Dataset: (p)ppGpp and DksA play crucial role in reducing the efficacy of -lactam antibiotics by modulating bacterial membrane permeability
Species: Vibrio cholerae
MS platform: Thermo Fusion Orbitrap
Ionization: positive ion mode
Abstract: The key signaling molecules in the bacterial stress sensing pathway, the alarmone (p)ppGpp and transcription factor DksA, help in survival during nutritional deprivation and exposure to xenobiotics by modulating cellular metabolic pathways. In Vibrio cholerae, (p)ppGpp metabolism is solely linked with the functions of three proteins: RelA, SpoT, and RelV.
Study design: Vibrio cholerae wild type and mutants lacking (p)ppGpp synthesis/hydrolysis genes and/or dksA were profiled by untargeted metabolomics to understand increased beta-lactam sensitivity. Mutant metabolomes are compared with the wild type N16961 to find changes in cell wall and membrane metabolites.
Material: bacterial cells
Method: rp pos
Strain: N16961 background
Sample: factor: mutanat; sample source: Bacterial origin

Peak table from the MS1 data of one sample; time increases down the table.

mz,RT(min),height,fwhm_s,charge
441.3073,8.17,1.4e4,11,-
199.1327,8.17,9.0e3,71,-
71.0493,8.17,6.0e3,44,-
479.1433,8.17,5.2e3,14,-
273.1672,8.20,2.5e4,21,-
588.3031,8.20,2.5e4,9,-
141.0910,8.20,2.0e4,30,-
164.1046,8.20,1.8e4,12,-
183.1016,8.20,1.5e4,57,-
244.2271,8.20,1.4e4,23,-
540.0292,8.20,8.9e3,7,-
153.0070,8.20,4.8e3,25,-
304.2483,8.23,4.5e4,30,1
567.2990,8.23,1.1e4,7,-
145.1224,8.23,5.8e3,16,-
226.1591,8.23,5.5e3,12,-
225.1850,8.23,5.2e3,9,-
89.0598,8.26,5.0e4,9,-
546.3288,8.26,4.7e4,7,-
247.0853,8.26,3.0e4,5,-
473.2759,8.26,2.5e4,7,-
229.0505,8.26,2.3e4,9,-
593.3661,8.26,2.3e4,7,-
158.0125,8.29,4.9e3,25,-
680.8372,8.32,4.8e4,7,-
223.0941,8.32,4.7e4,9,-
835.4413,8.32,4.4e4,5,-
191.1043,8.32,2.4e4,14,-
167.1066,8.32,2.2e4,37,-
455.3229,8.32,1.4e4,7,-
133.1012,8.32,1.3e4,25,-
670.3914,8.32,1.1e4,7,-
335.1102,8.32,7.6e3,21,-
195.1016,8.32,6.8e3,14,-
221.1171,8.32,6.4e3,21,-
217.1435,8.35,3.7e4,5,-
203.1278,8.35,2.7e4,9,-
189.1122,8.35,2.5e4,7,-
658.3778,8.35,1.7e4,9,-
171.1015,8.35,1.5e4,12,-
181.0711,8.35,1.4e4,14,-
201.1122,8.35,8.6e3,23,-
70.9806,8.35,7.5e3,186,-
177.0071,8.35,7.1e3,153,-
128.1071,8.35,5.1e3,28,-
111.0442,8.35,5.0e3,20,-
171.1492,8.38,4.0e4,14,-
127.0346,8.38,3.7e4,208,-
148.9758,8.38,1.8e4,66,-
841.4148,8.38,1.8e4,11,2
163.0605,8.38,1.4e4,18,-
143.9591,8.38,4.8e3,11,-
116.0707,8.40,4.6e4,307,-
195.0992,8.40,3.5e4,11,-
750.1885,8.40,2.1e4,7,-
246.2428,8.40,2.1e4,12,-
205.0859,8.40,1.6e4,23,-
173.1173,8.40,1.4e4,39,-
711.7148,8.40,1.1e4,18,3
231.0992,8.40,8.6e3,14,-
221.0784,8.40,7.3e3,7,-
86.0602,8.40,6.7e3,64,-
84.0445,8.40,6.6e3,39,-
180.0512,8.43,3.5e4,23,-
306.2639,8.43,2.4e4,14,-
202.0331,8.43,2.2e4,21,-
155.0703,8.43,5.5e3,20,-
142.0350,8.43,5.4e3,16,-
213.1122,8.43,5.1e3,11,-
469.0992,8.43,5.1e3,23,-
229.1412,8.46,1.6e4,7,-
166.0355,8.46,1.5e4,20,-
123.0805,8.46,1.1e4,195,-
173.9848,8.46,9.5e3,69,-
171.1016,8.46,8.2e3,59,-
116.0530,8.46,8.1e3,48,-
283.1516,8.46,7.5e3,7,-
179.1044,8.46,6.9e3,27,-
161.0122,8.46,5.2e3,23,-
208.1777,8.46,5.1e3,27,-
88.9686,8.46,4.8e3,18,-
196.0029,8.46,4.1e3,23,-
185.0573,8.49,4.5e4,7,-
362.2538,8.49,1.0e4,11,-
225.1479,8.49,5.9e3,27,-
162.9914,8.52,3.7e4,76,-
136.9896,8.52,2.6e4,131,-
191.9721,8.52,1.3e4,98,-
455.1315,8.52,8.7e3,9,-
243.0991,8.52,7.8e3,12,-
289.1047,8.52,5.3e3,20,-
167.0691,8.52,5.3e3,16,-
104.9635,8.55,2.0e4,96,-
400.2906,8.55,1.5e4,9,-
140.9525,8.55,1.5e4,167,-
185.0808,8.55,9.4e3,60,-
142.9494,8.55,7.5e3,135,-
319.1415,8.55,7.4e3,37,-
311.2559,8.55,5.8e3,23,-
191.1067,8.55,5.2e3,9,-
117.1023,8.55,4.8e3,20,-
251.1252,8.58,1.6e4,23,-
205.0859,8.58,1.4e4,16,-
235.0953,8.58,8.4e3,32,-
117.9894,8.58,8.4e3,174,-
144.9809,8.58,5.3e3,11,-
303.1204,8.61,4.2e4,14,-
317.1411,8.61,3.9e4,133,-
655.8555,8.61,3.0e4,7,-
175.0754,8.61,1.8e4,5,-
273.2425,8.61,1.2e4,397,-
257.0785,8.61,1.2e4,9,-
313.1986,8.61,7.8e3,21,-
127.9794,8.61,7.0e3,41,-
288.2534,8.64,4.4e4,9,-
144.1384,8.64,1.6e4,135,-
225.1483,8.64,8.8e3,21,-
275.0891,8.64,7.9e3,16,-
207.1372,8.64,7.4e3,27,-
151.9746,8.64,7.3e3,46,-
81.0530,8.64,5.2e3,12,-
207.1017,8.64,5.1e3,25,-
365.1056,8.64,4.8e3,25,-
139.0754,8.67,3.9e4,30,-
247.0941,8.67,1.1e4,14,-
159.9692,8.67,9.7e3,83,-
216.1289,8.67,7.7e3,59,-
394.3471,8.67,7.0e3,27,-
225.1850,8.67,6.3e3,30,-
103.0063,8.67,5.7e3,23,-
178.1227,8.70,3.9e4,5,-
236.1856,8.70,3.8e4,7,-
101.0962,8.70,3.7e4,43,-
145.1224,8.70,3.2e4,7,-
205.9877,8.70,2.5e4,96,-
251.1643,8.70,1.6e4,9,-
241.0294,8.70,1.6e4,7,-
141.0911,8.70,1.3e4,43,-
221.1165,8.70,9.1e3,35,-
143.9591,8.70,7.6e3,27,-
195.1016,8.70,6.4e3,25,-
226.1590,8.70,5.4e3,14,-
141.9587,8.73,2.9e4,135,-
331.2092,8.73,2.0e4,7,-
563.1617,8.73,1.7e4,50,-
309.2273,8.73,1.6e4,9,-
757.1880,8.73,1.1e4,11,-
758.1750,8.73,7.3e3,9,-
100.1122,8.73,7.2e3,53,-
305.2687,8.73,6.6e3,73,-
159.1016,8.73,5.5e3,12,-
203.1067,8.76,3.0e4,7,-
781.1652,8.76,1.8e4,12,1
231.1592,8.76,1.3e4,12,-
109.0649,8.76,1.1e4,30,-
175.9853,8.76,9.7e3,80,-
263.0890,8.76,5.7e3,12,-
235.1540,8.79,4.1e4,11,-
252.1806,8.79,4.0e4,7,-
225.1098,8.79,3.3e4,9,-
107.9669,8.79,2.4e4,74,-
151.0754,8.79,1.8e4,16,-
80.9480,8.79,1.8e4,160,-
125.9863,8.79,1.5e4,152,-
207.1592,8.79,1.4e4,12,-
130.0863,8.79,7.5e3,124,-
122.9295,8.79,7.3e3,60,-
261.1097,8.82,4.8e4,11,-
239.1279,8.82,2.8e4,14,-
231.0993,8.82,1.7e4,9,-
205.1202,8.82,1.7e4,9,-
151.0452,8.82,1.3e4,114,-
161.9696,8.82,4.6e3,25,-
288.2534,8.85,4.1e4,12,-
179.1067,8.85,3.3e4,9,-
291.1202,8.85,1.7e4,14,-
154.9557,8.85,1.4e4,73,-
284.2948,8.85,1.0e4,144,-
88.9911,8.85,9.1e3,151,-
256.0792,8.85,5.9e3,16,-
219.0991,8.88,4.3e4,7,-
197.1173,8.88,3.6e4,7,-
183.0992,8.88,3.5e4,7,-
214.0897,8.88,2.7e4,7,-
155.1067,8.88,2.7e4,53,-
293.1358,8.88,2.7e4,9,-
177.0910,8.88,2.3e4,12,-
294.1701,8.88,2.3e4,9,-
130.9630,8.88,2.0e4,80,-
285.1912,8.88,1.8e4,117,-
181.1223,8.88,1.3e4,67,-
159.9823,8.88,9.8e3,92,-
282.2792,8.88,6.6e3,39,-
136.1050,8.88,6.5e3,62,-
154.9647,8.88,6.3e3,39,-
243.1592,8.88,5.9e3,16,-
301.1687,8.91,4.7e4,326,-
463.2879,8.91,4.3e4,9,1
244.2272,8.91,3.4e4,5,-
441.3061,8.91,2.2e4,7,-
228.2322,8.91,1.6e4,62,-
177.0887,8.91,1.3e4,7,-
203.1278,8.91,1.1e4,18,-
263.1252,8.91,8.0e3,23,-
143.9969,8.91,6.6e3,101,-
82.9450,8.91,6.0e3,44,-
142.0350,8.91,5.8e3,35,-
205.1435,8.94,3.6e4,7,-
749.1950,8.94,3.3e4,7,-
214.1802,8.94,3.0e4,9,-
87.0442,8.94,2.2e4,9,-
267.1592,8.94,6.9e3,11,-
132.0656,8.94,6.1e3,20,-
250.2013,8.94,5.6e3,12,-
134.0380,8.94,5.6e3,37,-
237.1852,8.94,4.7e3,14,-
185.1173,8.97,4.2e4,7,-
401.1597,8.97,3.5e4,7,-
183.1370,8.97,2.6e4,18,-
217.1199,8.97,2.0e4,16,-
455.1314,8.97,1.6e4,7,-
277.1046,8.97,1.4e4,7,-
199.1329,8.97,1.2e4,12,-
225.1483,8.97,1.2e4,16,-
131.9614,8.97,1.0e4,87,-
229.1799,8.97,8.3e3,9,-
85.0649,8.97,7.9e3,41,-
247.2268,8.97,7.7e3,98,-
229.1436,8.97,7.5e3,14,-
146.0812,8.97,5.3e3,18,-
441.1521,9.00,4.0e4,9,1
419.1701,9.00,2.4e4,7,-
275.1253,9.00,2.0e4,11,-
253.1436,9.00,1.2e4,18,-
283.1178,9.00,1.1e4,7,-
271.1305,9.00,1.1e4,16,-
285.2425,9.00,9.6e3,208,-
172.9787,9.00,8.0e3,62,-
235.0966,9.00,7.9e3,12,-
394.3469,9.00,7.1e3,21,-
564.1646,9.00,5.3e3,16,-
167.1067,9.02,4.7e4,20,-
301.1410,9.02,4.5e4,43,1
203.1067,9.02,3.4e4,11,-
335.2542,9.02,3.3e4,9,-
307.1158,9.02,2.0e4,11,-
187.1329,9.02,1.9e4,11,-
209.1174,9.02,1.4e4,9,-
189.0893,9.02,1.3e4,12,-
140.0319,9.02,1.3e4,41,-
165.0909,9.02,1.1e4,14,-
186.2216,9.02,1.0e4,12,-
243.0992,9.02,1.0e4,25,-
162.9737,9.02,1.0e4,67,-
207.1370,9.02,8.9e3,41,-
133.9617,9.02,8.4e3,51,-
306.3004,9.02,7.5e3,50,-
225.0887,9.02,7.2e3,12,-
175.1329,9.02,6.8e3,197,-
212.0530,9.02,6.7e3,20,-
206.1023,9.05,1.6e4,35,-
235.1304,9.05,1.1e4,25,-
241.2050,9.05,7.1e3,35,-
229.1200,9.08,4.3e4,5,-
441.2977,9.08,3.4e4,144,1
184.0581,9.08,3.3e4,44,-
239.1260,9.08,2.9e4,11,-
367.2692,9.08,1.6e4,7,-
453.1883,9.08,1.0e4,11,-
121.0165,9.08,1.0e4,266,-
241.0836,9.08,7.2e3,12,-
151.1118,9.11,3.4e4,46,-
199.1805,9.11,1.8e4,392,-
179.1043,9.11,1.7e4,12,-
197.1148,9.11,1.0e4,76,-
221.1174,9.11,8.8e3,20,-
225.1962,9.11,8.2e3,128,-
100.0758,9.11,7.2e3,41,-
351.2492,9.11,6.8e3,7,-
127.9794,9.11,6.7e3,14,-
287.1255,9.11,5.5e3,20,-
97.1013,9.14,4.7e4,23,-
284.2277,9.14,3.4e4,110,-
157.0836,9.14,3.3e4,208,-
169.1223,9.14,2.8e4,43,-
181.0495,9.14,2.2e4,9,-
257.0785,9.14,1.3e4,25,-
120.0198,9.14,1.0e4,128,-
303.1204,9.14,8.5e3,12,-
191.1642,9.17,3.9e4,7,-
163.0390,9.17,3.2e4,9,-
279.1202,9.17,3.0e4,25,-
293.1358,9.17,2.4e4,18,-
115.1118,9.17,2.2e4,16,-
257.1148,9.17,1.7e4,9,-
237.1488,9.17,1.4e4,21,-
288.1806,9.17,1.2e4,14,-
265.1423,9.17,8.7e3,34,-
189.1274,9.17,7.7e3,11,-
185.0808,9.17,7.4e3,14,-
81.0530,9.17,5.9e3,12,-
213.0887,9.20,4.9e4,12,-
401.1597,9.20,2.7e4,12,-
193.1224,9.20,2.6e4,25,-
251.1282,9.20,2.2e4,11,-
215.1044,9.20,1.6e4,25,-
259.1305,9.20,6.4e3,11,-
329.1725,9.20,6.0e3,9,-
243.1955,9.23,3.3e4,7,-
195.1016,9.23,3.0e4,7,-
209.1148,9.23,3.0e4,12,-
305.1359,9.23,1.9e4,16,-
233.1174,9.23,1.3e4,7,-
235.1333,9.23,1.3e4,14,-
105.0398,9.23,1.0e4,90,-
81.0172,9.23,7.5e3,105,-
282.2791,9.23,6.9e3,34,-
197.1536,9.26,4.5e4,16,-
134.0812,9.26,4.5e4,131,-
219.1355,9.26,4.5e4,12,-
425.1571,9.26,3.7e4,11,1
489.2308,9.26,3.4e4,7,-
121.1013,9.26,1.7e4,14,-
299.1244,9.26,1.2e4,16,-
217.1435,9.26,1.0e4,34,-
229.1798,9.26,9.4e3,12,-
259.2268,9.26,6.9e3,34,-
253.0836,9.29,4.0e4,7,-
504.3062,9.29,2.7e4,21,1
279.0934,9.29,2.5e4,39,-
185.0961,9.29,1.9e4,9,-
243.1356,9.29,1.5e4,11,-
241.1799,9.29,1.2e4,11,-
349.1808,9.29,6.4e3,12,-
223.1330,9.32,4.4e4,11,-
245.1147,9.32,4.1e4,7,-
217.1199,9.32,3.8e4,7,-
261.1460,9.32,3.8e4,9,-
135.0805,9.32,3.0e4,7,-
393.2975,9.32,2.6e4,18,-
174.1278,9.32,1.1e4,59,-
321.1309,9.35,4.7e4,7,-
289.1411,9.38,3.4e4,7,-
256.2634,9.38,2.9e4,9,-
177.1274,9.38,2.7e4,11,-
267.1594,9.38,2.3e4,9,-
103.9782,9.38,1.2e4,151,-
244.2635,9.41,4.2e4,5,-
225.1486,9.44,4.5e4,19,-
467.1590,9.44,1.2e4,14,-
253.2163,9.44,8.4e3,156,-
282.2217,9.47,1.3e4,394,-
372.3190,9.47,1.2e4,57,-
173.1536,9.50,4.5e4,7,-
235.1330,9.50,3.4e4,7,-
115.1118,9.50,2.7e4,11,-
87.0442,9.50,2.6e4,7,-
183.1380,9.50,1.6e4,46,-
393.1881,9.50,1.4e4,12,-
263.1641,9.50,1.0e4,32,-
233.1519,9.50,9.8e3,18,-
227.1639,9.50,9.5e3,9,-
213.1486,9.50,8.7e3,14,-
257.1148,9.53,3.4e4,9,-
195.1380,9.53,2.7e4,16,-
165.1274,9.53,2.2e4,26,-
341.3163,9.53,2.0e4,7,-
425.1571,9.55,4.8e4,7,-
175.1118,9.55,4.3e4,9,-
321.1310,9.55,3.4e4,7,-
263.0563,9.55,2.2e4,16,-
540.4471,9.55,1.4e4,9,-
239.1252,9.55,1.3e4,12,-
277.0718,9.55,1.3e4,9,-
501.3761,9.55,1.2e4,11,-
120.0198,9.55,9.6e3,27,-
261.2214,9.55,8.7e3,9,-
107.0856,9.55,7.9e3,11,-
393.2972,9.58,4.2e4,7,-
150.1125,9.58,3.5e4,106,-
407.3017,9.58,3.5e4,11,-
284.2277,9.58,3.1e4,76,-
353.2663,9.58,2.2e4,44,-
451.1645,9.58,2.0e4,11,-
325.2713,9.58,2.0e4,11,-
457.3502,9.58,1.7e4,11,-
205.1224,9.58,1.6e4,16,-
303.2895,9.58,1.6e4,11,-
237.1852,9.58,1.6e4,30,-
219.1382,9.58,1.5e4,11,-
147.1200,9.58,1.2e4,50,-
154.9557,9.58,1.0e4,23,-
584.4735,9.58,9.0e3,7,-
113.0598,9.58,8.3e3,21,-
271.1305,9.61,4.8e4,7,-
249.1464,9.61,4.7e4,7,-
244.2635,9.61,4.5e4,11,-
162.9913,9.61,2.6e4,16,-
478.3681,9.61,2.4e4,12,-
249.1490,9.61,2.1e4,5,-
